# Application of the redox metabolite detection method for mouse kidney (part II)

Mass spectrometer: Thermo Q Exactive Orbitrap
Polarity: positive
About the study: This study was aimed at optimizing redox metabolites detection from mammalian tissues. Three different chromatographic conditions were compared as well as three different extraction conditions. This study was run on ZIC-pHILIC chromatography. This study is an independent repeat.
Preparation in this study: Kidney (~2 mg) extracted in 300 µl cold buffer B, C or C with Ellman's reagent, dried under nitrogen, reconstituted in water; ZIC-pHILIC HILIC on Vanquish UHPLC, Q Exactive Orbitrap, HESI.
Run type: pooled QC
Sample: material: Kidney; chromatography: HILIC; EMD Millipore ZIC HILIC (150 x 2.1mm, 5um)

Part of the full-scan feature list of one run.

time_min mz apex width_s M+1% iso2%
9.83 423.075 1.2e5 7 - -
9.83 255.134 1.2e5 16 - -
9.83 156.042 1.2e5 9 - -
9.83 86.096 1.1e5 15 - -
9.83 720.125 1.1e5 10 - -
9.83 228.037 9.5e4 18 - -
9.83 339.108 7.7e4 6 - -
9.83 185.154 6.8e4 40 - -
9.83 274.090 6.5e4 18 - -
9.83 109.101 6.1e4 13 - -
9.83 115.964 6.0e4 54 - -
9.83 185.117 5.0e4 7 - -
9.85 125.000 3.9e5 13 - -
9.85 965.101 3.4e5 13 38 22
9.85 582.061 2.7e5 13 - -
9.85 427.107 2.4e5 9 - -
9.85 116.107 2.1e5 21 - -
9.85 263.049 2.1e5 17 - -
9.85 688.136 2.0e5 10 - -
9.85 417.187 1.8e5 12 - -
9.85 412.113 1.7e5 12 - -
9.85 710.116 1.2e5 6 - -
9.85 144.138 9.6e4 145 - -
9.85 387.047 9.4e4 7 - -
9.85 232.986 9.2e4 13 - -
9.85 389.121 8.9e4 6 - -
9.85 450.044 8.8e4 17 - -
9.85 132.102 8.1e4 44 - -
9.85 213.018 7.2e4 13 - -
9.85 118.095 6.7e4 16 - -
9.85 280.105 6.2e4 43 - -
9.88 340.028 3.7e5 20 - -
9.88 389.239 2.6e5 16 27 -
9.88 230.991 2.5e5 16 - -
9.88 531.137 2.3e5 10 - -
9.88 285.119 2.3e5 18 - -
9.88 284.032 2.1e5 12 - -
9.88 499.240 2.0e5 12 - -
9.88 410.059 1.8e5 10 - -
9.88 306.075 1.6e5 16 - -
9.88 361.075 1.5e5 12 - -
9.88 187.001 1.5e5 13 - -
9.88 432.041 1.3e5 9 - -
9.88 214.082 1.2e5 12 - -
9.88 252.108 1.2e5 24 - -
9.88 339.093 9.8e4 7 - -
9.88 470.030 8.7e4 12 - -
9.88 115.075 8.3e4 68 - -
9.88 321.093 7.7e4 18 - -
9.88 229.235 7.1e4 12 - -
9.88 163.112 6.8e4 33 - -
9.88 305.029 6.6e4 6 - -
9.88 188.997 6.5e4 10 - -
9.88 154.086 6.3e4 12 - -
9.88 107.070 6.0e4 30 - -
9.88 489.398 5.5e4 7 - -
9.88 543.025 5.4e4 9 - -
9.90 98.984 3.9e5 20 - -
9.90 210.196 3.4e5 113 16 -
9.90 144.066 2.0e5 17 - -
9.90 345.106 1.3e5 10 - -
9.90 211.169 6.0e4 18 - -
9.90 91.054 5.6e4 21 - -
9.90 399.172 5.5e4 7 - -
9.90 111.117 4.9e4 20 - -
9.90 192.032 4.7e4 12 - -
9.93 298.097 2.8e5 18 - -
9.93 292.114 2.3e5 15 - -
9.93 400.051 1.1e5 12 - -
9.93 314.096 1.1e5 15 - -
9.93 315.130 9.2e4 10 - -
9.93 113.071 9.0e4 10 - -
9.93 184.047 9.0e4 9 - -
9.93 184.053 7.7e4 10 - -
9.93 344.005 6.5e4 7 - -
9.95 516.427 2.4e5 198 - -
9.95 388.998 1.8e5 10 - -
9.95 328.125 1.7e5 15 - -
9.95 367.017 1.2e5 10 - -
9.95 350.022 7.9e4 13 - -
9.98 216.985 3.2e5 14 - -
9.98 190.047 1.4e5 17 - -
9.98 345.035 1.3e5 10 - -
9.98 468.017 1.1e5 13 - -
9.98 622.033 8.3e4 8 - -
9.98 321.166 6.1e4 7 - -
9.98 298.976 5.7e4 12 - -
9.98 137.060 5.5e4 9 - -
9.98 74.060 5.1e4 16 - -
9.98 232.959 5.1e4 10 - -
9.98 180.102 4.8e4 23 - -
9.98 293.098 3.3e4 7 - -
10.00 250.093 2.3e5 26 - -
10.00 275.160 1.9e5 13 - -
10.00 272.980 1.2e5 12 - -
10.00 253.008 1.2e5 12 - -
10.00 504.180 1.1e5 11 - -
10.00 358.122 1.0e5 13 - -
10.00 215.114 9.4e4 14 - -
10.00 218.079 8.9e4 12 - -
10.00 141.139 8.6e4 56 - -
10.00 212.212 7.5e4 89 - -
10.00 336.140 6.7e4 13 - -
10.00 482.198 5.7e4 8 - -
10.04 310.113 1.6e5 14 - -
10.04 287.135 7.3e4 15 - -
10.04 302.063 6.3e4 19 - -
10.04 243.109 6.0e4 10 - -
10.04 145.061 5.4e4 14 - -
10.04 491.033 5.2e4 8 - -
10.04 198.113 4.2e4 10 - -
10.07 275.052 2.5e5 15 - -
10.07 246.156 2.4e5 25 - -
10.07 472.001 1.1e5 12 - -
10.07 238.092 9.7e4 15 - -
10.07 339.070 9.2e4 10 - -
10.07 297.035 5.4e4 11 - -
10.11 249.063 2.1e5 17 - -
10.11 281.149 2.1e5 13 - -
10.11 322.066 1.5e5 13 - -
10.11 360.150 1.4e5 29 - -
10.11 164.055 1.3e5 18 - -
10.11 337.079 1.2e5 15 - -
10.11 216.098 1.1e5 17 - -
10.11 369.007 1.0e5 11 - -
10.11 260.074 6.6e4 11 - -
10.11 388.182 6.5e4 20 - -
10.11 130.086 6.4e4 18 - -
10.11 74.098 6.0e4 13 - -
10.11 106.086 5.9e4 18 - -
10.11 177.091 5.4e4 18 - -
10.11 260.124 5.2e4 11 - -
10.11 138.091 4.5e4 9 - -
10.11 350.156 4.3e4 11 - -
10.15 270.100 3.8e5 13 - -
10.15 347.025 3.6e5 15 - -
10.15 315.059 2.6e5 13 - -
10.15 212.043 2.4e5 13 - -
10.15 652.054 2.1e5 15 - -
10.15 348.213 1.9e5 17 - -
10.15 314.075 1.2e5 13 - -
10.15 337.041 1.2e5 13 - -
10.15 188.056 1.1e5 13 - -
10.15 202.107 1.1e5 13 - -
10.15 517.430 8.1e4 138 - -
10.15 237.108 8.0e4 30 - -
10.15 97.029 7.7e4 15 - -
10.15 405.010 7.6e4 9 - -
10.15 142.050 6.9e4 11 - -
10.15 277.116 6.7e4 9 - -
10.15 118.068 4.2e4 9 - -
10.15 559.096 4.0e4 11 - -
10.15 492.405 3.8e4 9 - -
10.18 511.098 3.0e5 15 17 -
10.18 284.197 2.9e5 28 - -
10.18 339.264 2.6e5 137 22 -
10.18 245.061 2.1e5 13 - -
10.18 288.155 1.6e5 15 - -
10.18 227.064 1.6e5 15 - -
10.18 233.027 1.4e5 22 - -
10.18 420.164 1.2e5 17 - -
10.18 336.008 1.0e5 15 - -
10.18 112.051 8.7e4 11 - -
10.18 615.155 6.2e4 11 - -
10.18 193.008 6.2e4 13 - -
10.18 127.112 5.5e4 13 - -
10.18 237.170 4.1e4 9 - -
10.22 320.035 2.8e5 22 - -
10.22 353.112 2.1e5 11 - -
10.22 210.061 1.6e5 25 - -
10.22 299.056 1.1e5 15 - -
10.22 464.374 9.8e4 94 - -
10.22 300.048 9.2e4 15 - -
10.22 469.018 8.7e4 21 - -
10.22 428.177 8.6e4 13 - -
10.22 214.969 7.3e4 9 - -
10.22 256.094 6.7e4 33 - -
10.22 305.145 6.5e4 9 - -
10.22 324.059 5.7e4 9 - -
10.22 292.082 4.5e4 9 - -
10.22 179.064 4.3e4 9 - -
10.22 182.191 4.1e4 11 - -
10.22 230.175 3.8e4 11 - -
10.26 357.123 3.1e5 20 - -
10.26 451.008 1.4e5 22 - -
10.26 228.018 6.7e4 20 - -
10.26 260.053 6.3e4 11 - -
10.26 304.107 5.8e4 11 - -
10.26 139.075 4.5e4 9 - -
10.26 285.200 3.8e4 11 - -
10.29 450.159 3.6e5 13 - -
10.29 191.066 2.8e5 17 - -
10.29 527.159 2.3e5 24 20 -
10.29 303.166 2.3e5 13 - -
10.29 484.112 2.2e5 15 - -
10.29 156.987 2.1e5 24 - -
10.29 236.998 2.0e5 22 - -
10.29 174.998 1.8e5 22 - -
10.29 451.240 1.5e5 11 - -
10.29 282.118 1.2e5 15 - -
10.29 367.121 1.1e5 15 - -
10.29 277.046 1.0e5 13 - -
10.29 206.114 8.4e4 13 - -
10.29 371.229 6.9e4 11 - -
10.29 267.134 6.5e4 11 - -
10.29 304.100 6.2e4 9 - -
10.29 568.185 5.8e4 11 - -
10.29 380.242 5.7e4 52 - -
10.29 245.074 5.5e4 15 - -
10.29 185.154 5.5e4 39 - -
10.29 235.056 5.5e4 17 - -
10.29 317.149 4.7e4 11 - -
10.33 365.106 4.0e5 31 13 -
10.33 300.192 3.9e5 13 - -
10.33 111.092 3.6e5 100 - -
10.33 180.087 3.5e5 9 - -
10.33 234.077 3.4e5 20 - -
10.33 175.083 3.3e5 15 - -
10.33 76.039 3.2e5 7 - -
10.33 233.149 3.1e5 17 - -
10.33 664.117 2.8e5 9 - -
10.33 120.066 2.5e5 7 - -
10.33 262.103 2.5e5 11 - -
10.33 139.018 1.9e5 20 - -
10.33 370.053 1.8e5 9 - -
10.33 196.980 1.5e5 17 - -
10.33 82.014 1.4e5 24 - -
10.33 232.043 1.2e5 36 - -
10.33 318.130 1.2e5 20 - -
10.33 213.048 1.2e5 17 - -
10.33 241.118 1.0e5 11 - -
10.33 239.149 1.0e5 22 - -
10.33 300.167 9.6e4 11 - -
10.33 217.191 8.8e4 22 - -
10.33 141.051 8.6e4 39 - -
10.33 206.067 8.5e4 17 - -
10.33 439.143 8.4e4 15 - -
10.33 131.118 8.1e4 40 - -
10.33 102.091 8.0e4 13 - -
10.33 337.088 7.8e4 11 - -
10.33 321.129 7.5e4 15 - -
10.33 100.024 7.0e4 44 - -
10.33 203.184 6.7e4 33 - -
10.33 291.155 6.6e4 17 - -
10.33 287.135 6.6e4 15 - -
10.33 280.105 6.5e4 70 - -
10.33 232.118 6.4e4 24 - -
10.33 353.122 6.4e4 13 - -
10.33 221.153 6.3e4 31 - -
10.33 324.192 6.2e4 9 - -
10.33 292.955 6.0e4 11 - -
10.33 197.154 5.9e4 31 - -
10.33 96.957 5.7e4 13 - -
10.33 158.118 5.5e4 15 - -
10.33 229.236 5.4e4 46 - -
10.33 211.200 5.0e4 9 - -
10.33 177.055 4.8e4 20 - -
10.36 128.954 2.4e5 15 - -
10.36 235.092 2.0e5 22 - -
10.36 275.171 1.0e5 15 - -
10.36 162.929 9.3e4 15 - -
10.36 585.047 6.6e4 9 - -
10.36 203.223 6.2e4 13 - -
10.36 177.091 5.0e4 20 - -
10.40 393.018 2.5e5 13 - -
10.40 387.011 6.3e4 11 - -
10.40 144.927 5.8e4 9 - -
10.40 550.218 4.1e4 11 - -
10.40 476.199 3.3e4 9 - -
10.44 283.140 2.8e5 17 - -
10.44 290.085 1.9e5 15 - -
10.44 250.051 1.6e5 20 - -
10.44 278.987 1.1e5 13 - -
10.44 431.166 9.4e4 15 - -
10.44 214.032 7.2e4 20 - -
10.44 233.042 6.7e4 9 - -
10.44 298.176 5.4e4 11 - -
10.44 141.139 4.7e4 13 - -
10.44 156.138 3.8e4 9 - -
10.47 490.074 2.5e5 13 - -
10.47 512.057 1.8e5 11 - -
10.47 207.972 1.2e5 11 - -
10.47 436.143 8.7e4 11 - -
10.47 337.160 8.2e4 22 - -
10.47 383.106 7.6e4 11 - -
10.47 159.149 6.2e4 54 - -
10.47 169.134 5.5e4 24 - -
10.47 238.099 4.3e4 11 - -
10.47 74.098 4.2e4 9 - -
10.47 238.180 4.0e4 11 - -
10.47 128.071 3.6e4 9 - -
10.51 262.151 2.3e5 13 - -
10.51 277.139 2.0e5 17 - -
10.51 309.166 1.4e5 15 - -
10.51 241.986 1.1e5 15 - -
10.51 422.225 9.0e4 9 - -
10.51 221.000 9.0e4 11 - -
10.51 300.095 8.7e4 11 - -
10.51 364.994 8.1e4 11 - -
10.51 257.124 7.7e4 13 - -
10.51 219.966 6.2e4 9 - -
10.51 201.964 5.4e4 11 - -
10.51 256.263 5.0e4 26 - -
10.51 306.061 4.0e4 11 - -
10.55 286.176 2.2e5 15 - -
10.55 446.047 2.1e5 11 - -
10.55 278.098 1.0e5 15 - -
10.55 352.114 8.9e4 15 - -
10.55 427.219 7.9e4 11 - -
10.55 349.135 7.6e4 26 - -
10.55 205.022 7.5e4 13 - -
10.55 347.229 7.0e4 11 - -
10.55 319.187 6.8e4 9 - -
10.55 300.038 6.8e4 37 - -
10.55 253.008 6.6e4 26 - -
10.55 353.207 5.8e4 13 - -
10.55 572.489 4.9e4 15 - -
10.55 758.223 4.9e4 26 - -
10.55 176.165 4.9e4 13 - -
10.55 197.984 4.9e4 11 - -
10.55 284.160 4.5e4 9 - -
10.55 139.075 4.4e4 9 - -
10.58 261.156 4.0e5 13 - -
10.58 284.080 2.8e5 13 13 -
10.58 220.004 2.7e5 15 - -
10.58 424.065 2.3e5 9 - -
10.58 120.966 1.7e5 17 - -
10.58 343.012 1.3e5 13 - -
10.58 424.986 1.2e5 11 - -
10.58 444.961 1.2e5 11 - -
10.58 305.949 9.2e4 13 - -
10.58 336.138 8.6e4 17 - -
10.58 179.982 8.5e4 13 - -
10.58 221.077 7.4e4 11 - -
10.58 468.029 7.1e4 9 - -
10.58 236.113 7.0e4 105 - -
10.58 253.118 6.7e4 15 - -
10.58 115.075 6.5e4 30 - -
10.58 347.948 6.3e4 11 - -
10.58 248.088 5.3e4 11 - -
10.58 272.160 5.1e4 9 - -
10.58 290.171 5.0e4 9 - -
10.58 340.268 4.8e4 22 - -
10.58 183.102 4.4e4 24 - -
10.58 357.283 4.2e4 17 - -
10.58 247.227 3.7e4 9 - -
10.58 492.405 3.5e4 13 - -
10.58 257.153 3.5e4 11 - -
10.58 145.122 3.5e4 11 - -
10.58 183.138 3.4e4 28 - -
10.62 283.967 3.5e5 15 - -
10.62 324.059 3.5e5 30 12 -
10.62 422.979 9.8e4 9 - -
10.62 271.105 9.6e4 15 - -
10.62 325.160 7.9e4 20 - -
10.62 434.142 7.1e4 11 - -
10.62 375.927 7.0e4 11 - -
10.62 403.926 7.0e4 11 - -
10.62 423.901 6.8e4 13 - -
10.62 384.150 6.6e4 13 - -
10.62 127.112 5.7e4 28 - -
10.62 495.887 5.2e4 9 - -
10.62 424.038 5.0e4 9 - -
10.62 250.092 4.7e4 20 - -
10.62 182.190 4.6e4 37 - -
10.62 545.461 4.5e4 13 - -
10.62 179.991 4.3e4 15 - -
10.62 319.125 4.0e4 9 - -
10.62 211.200 3.5e4 20 - -
10.65 243.027 1.7e5 33 - -
10.65 263.124 1.6e5 22 - -
10.65 321.952 1.4e5 15 - -
10.65 401.919 8.8e4 11 - -
10.65 203.007 8.7e4 17 - -
10.65 402.056 7.7e4 11 - -
10.65 457.927 7.4e4 11 - -
10.65 521.878 7.4e4 11 - -
10.65 195.968 6.5e4 15 - -
10.65 299.970 6.5e4 11 - -
10.65 136.931 6.3e4 22 - -
10.65 381.944 6.2e4 11 - -
10.65 473.904 5.7e4 13 - -
10.65 479.908 5.2e4 9 - -
10.65 275.934 4.8e4 11 - -
10.65 212.165 4.0e4 17 - -
10.65 237.170 3.6e4 11 - -
10.69 262.907 1.9e5 17 - -
10.69 283.019 1.6e5 20 - -
10.69 335.074 1.6e5 15 - -
10.69 240.925 1.0e5 17 - -
10.69 336.057 7.5e4 13 - -
10.69 176.962 7.2e4 26 - -
10.69 353.065 6.9e4 13 - -
10.69 263.052 6.7e4 11 - -
10.69 177.958 6.4e4 24 - -
10.69 371.316 5.8e4 44 - -
10.69 489.398 4.4e4 9 - -
10.69 218.984 4.2e4 13 - -
10.69 189.149 4.2e4 17 - -
10.69 322.295 3.9e4 15 - -
